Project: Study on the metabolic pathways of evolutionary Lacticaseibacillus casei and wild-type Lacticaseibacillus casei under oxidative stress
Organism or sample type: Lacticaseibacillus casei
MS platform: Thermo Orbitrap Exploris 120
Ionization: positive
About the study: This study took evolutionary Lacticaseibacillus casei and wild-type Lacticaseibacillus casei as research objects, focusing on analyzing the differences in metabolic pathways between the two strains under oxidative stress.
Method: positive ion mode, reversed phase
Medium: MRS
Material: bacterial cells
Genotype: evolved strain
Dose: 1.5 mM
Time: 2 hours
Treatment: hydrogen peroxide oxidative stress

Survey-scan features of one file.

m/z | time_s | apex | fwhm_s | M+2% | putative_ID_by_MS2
246.1448 | 175 | 1.9e7 | 2 | - |
231.1703 | 175 | 1.3e8 | 2 | 1 |
666.8313 | 175 | 6.2e7 | 3 | - |
345.6871 | 175 | 2.1e7 | 2 | - |
247.1289 | 176 | 2.6e7 | 2 | - | C10H19N2O5+
405.6852 | 176 | 1.7e7 | 2 | - |
340.1798 | 177 | 5.0e7 | 2 | - |
561.7622 | 177 | 3.0e7 | 3 | - |
581.8022 | 177 | 1.6e7 | 3 | - |
328.1924 | 178 | 1.8e7 | 3 | - |
442.2662 | 178 | 2.2e7 | 3 | - | C20H36N5O6+
270.1924 | 178 | 2.9e7 | 2 | - |
552.2303 | 178 | 2.5e7 | 2 | 4 |
102.0914 | 178 | 1.9e7 | 3 | - |
302.1964 | 178 | 1.8e7 | 2 | - |
553.2912 | 179 | 2.2e8 | 2 | - |
243.1828 | 179 | 3.1e7 | 2 | - |
675.2836 | 179 | 2.3e7 | 2 | 6 | C27H43N6O14+
739.3582 | 179 | 1.8e7 | 2 | - |
775.3664 | 179 | 1.7e7 | 2 | - |
317.6634 | 179 | 2.5e7 | 3 | - |
471.2563 | 180 | 2.6e7 | 2 | - | C20H35N6O7+
384.5368 | 180 | 2.1e7 | 3 | - |
576.3017 | 180 | 2.0e7 | 3 | - |
400.2191 | 180 | 2.7e7 | 2 | - |
229.1546 | 180 | 1.6e8 | 3 | 1 |
529.2619 | 180 | 2.5e7 | 2 | 6 |
602.2782 | 181 | 1.5e7 | 3 | - |
488.2352 | 181 | 1.6e8 | 2 | 4 |
392.2216 | 181 | 1.6e8 | 2 | - |
309.6659 | 181 | 1.3e8 | 3 | - |
444.2453 | 181 | 4.1e7 | 2 | 3 | C19H34N5O7+
274.1761 | 181 | 4.5e7 | 2 | - | C12H24N3O4+
343.1976 | 182 | 2.2e7 | 3 | - | C15H27N4O5+
427.2299 | 182 | 9.4e7 | 2 | - |
577.7847 | 182 | 4.2e7 | 2 | - |
376.1715 | 182 | 2.9e7 | 2 | - |
545.2933 | 182 | 1.8e7 | 2 | - | C23H41N6O9+
428.2503 | 182 | 2.8e7 | 3 | 4 |
318.1660 | 182 | 1.5e7 | 3 | - | C13H24N3O6+
414.2347 | 183 | 2.5e7 | 4 | - | C18H32N5O6+
393.1770 | 183 | 1.6e7 | 3 | - |
102.0913 | 184 | 4.2e7 | 2 | - | C5H12NO+
231.1702 | 184 | 2.7e7 | 2 | - |
304.1503 | 184 | 1.6e7 | 2 | - | C12H22N3O6+
243.1828 | 184 | 7.3e7 | 2 | - |
764.3558 | 184 | 4.5e7 | 2 | - |
531.2775 | 184 | 2.1e7 | 2 | - | C22H39N6O9+
357.2133 | 185 | 2.6e7 | 2 | - | C16H29N4O5+
539.2650 | 185 | 1.8e7 | 3 | - |
239.1489 | 185 | 6.3e7 | 2 | - | C10H23O6+
284.2067 | 185 | 4.2e7 | 2 | - |
247.1288 | 185 | 2.0e7 | 2 | - |
506.9085 | 185 | 1.7e7 | 2 | - |
430.2297 | 185 | 3.8e7 | 2 | 7 | C18H32N5O7+
497.2720 | 185 | 2.7e7 | 2 | - |
223.1076 | 186 | 5.4e7 | 2 | - | Glycyl-L-phenylalanine, C11H14N2O3 [M+H]+
556.3091 | 186 | 4.2e7 | 2 | 5 | C24H42N7O8+
460.2402 | 186 | 1.9e7 | 2 | - | C19H34N5O8+
256.8503 | 187 | 2.9e7 | 2 | - |
221.1696 | 187 | 2.0e7 | 2 | - |
286.1760 | 187 | 4.8e7 | 3 | - |
229.1182 | 187 | 2.4e7 | 2 | - | C10H17N2O4+
205.0969 | 187 | 9.4e8 | 2 | 1 |
188.0705 | 187 | 7.9e8 | 2 | 1 |
146.0600 | 187 | 2.1e7 | 2 | - |
200.0471 | 189 | 1.4e9 | 2 | 33 |
154.0417 | 189 | 7.0e7 | 2 | 33 | C8H9ClN+
382.6859 | 189 | 6.2e7 | 3 | - |
843.3916 | 189 | 2.3e7 | 3 | - |
575.2803 | 189 | 3.5e7 | 3 | - |
411.2601 | 189 | 2.6e7 | 3 | - |
522.2195 | 190 | 5.7e7 | 2 | 4 | C23H32N5O9+
256.8503 | 190 | 4.5e7 | 2 | - |
527.2826 | 191 | 2.8e7 | 2 | - | C23H39N6O8+
491.2173 | 191 | 6.4e7 | 2 | 3 | C20H35N4O8S+
242.1750 | 191 | 1.6e7 | 2 | - |
508.2517 | 191 | 2.8e7 | 2 | 6 |
441.7377 | 191 | 2.5e7 | 2 | - |
263.6841 | 192 | 1.6e7 | 4 | - |
535.2513 | 192 | 2.4e7 | 2 | 6 | C24H35N6O8+
544.7724 | 192 | 7.5e7 | 3 | - |
542.7913 | 192 | 2.6e7 | 2 | - |
655.3416 | 193 | 1.8e7 | 5 | - |
581.8148 | 193 | 5.9e7 | 2 | - |
357.2134 | 193 | 1.6e7 | 2 | - |
464.2142 | 193 | 2.0e7 | 2 | - | C21H30N5O7+
390.6837 | 193 | 1.9e7 | 2 | - |
511.2879 | 193 | 1.5e7 | 2 | - | C23H39N6O7+
504.2620 | 194 | 4.5e7 | 2 | - |
300.2018 | 194 | 4.6e7 | 2 | - | C12H26O7 [M+NH4]+
283.1752 | 194 | 4.5e7 | 2 | - |
328.2332 | 194 | 3.9e7 | 2 | - |
477.2381 | 194 | 1.6e7 | 2 | - | C20H37N4O7S+
560.2931 | 195 | 2.9e7 | 2 | 16 | C24H42N5O10+
829.7426 | 195 | 3.5e7 | 3 | - |
652.2999 | 195 | 2.1e7 | 2 | - |
644.3257 | 195 | 2.0e7 | 2 | 7 | C27H46N7O11+
606.2622 | 195 | 1.8e7 | 2 | 8 | C24H40N5O13+
337.6791 | 196 | 6.2e7 | 2 | - |
